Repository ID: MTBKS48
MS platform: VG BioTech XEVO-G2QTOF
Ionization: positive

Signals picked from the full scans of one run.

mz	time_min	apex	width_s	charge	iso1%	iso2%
804.504	9.78	1.3e3	1	1	37	17
643.454	9.79	1.1e3	1	-	-	-
335.259	9.79	1.1e3	2	-	-	-
965.533	9.79	1.0e3	0	-	-	-
623.433	9.79	1.8e3	3	1	36	17
804.499	9.79	1.6e3	4	-	-	-
803.496	9.80	3.4e3	4	-	-	-
511.237	9.80	1.6e3	3	-	-	-
641.443	9.80	1.0e4	4	1	45	13
335.258	9.81	1.1e3	5	-	-	-
112.018	9.82	1.0e3	11	1	12	-
277.217	9.84	4.4e3	5	1	23	-
215.180	9.87	2.1e3	3	1	16	-
325.238	9.87	2.6e3	3	1	34	-
215.182	9.87	1.8e3	3	-	-	-
233.191	9.89	3.2e3	4	-	-	-
331.284	9.90	1.6e3	3	-	-	-
437.285	9.96	1.5e3	2	1	17	-
456.297	9.96	1.3e3	4	-	-	-
454.292	9.97	2.5e4	4	1	29	-
313.274	9.97	3.4e3	4	-	-	-
436.281	9.97	4.9e3	4	-	-	-
614.413	9.98	3.6e3	3	-	-	-
813.419	9.98	1.6e3	2	1	54	-
613.410	9.98	8.1e3	3	-	-	-
478.329	10.00	1.2e3	2	-	-	-
497.343	10.01	2.7e4	4	-	-	-
524.300	10.01	1.1e3	3	-	-	-
991.670	10.01	2.1e3	3	1	69	20
496.340	10.01	8.8e4	4	-	-	-
498.345	10.01	5.4e3	4	-	-	-
455.291	10.02	1.6e3	1	-	-	-
277.217	10.08	3.0e3	3	-	-	-
625.447	10.08	1.3e3	2	-	-	-
480.311	10.16	1.6e3	2	1	22	-
480.308	10.17	1.9e3	3	-	-	-
522.356	10.19	3.9e3	4	1	34	11
149.024	10.28	2.1e3	3	-	-	-
609.453	10.30	1.8e3	3	1	42	9
251.201	10.43	2.6e3	3	1	19	-
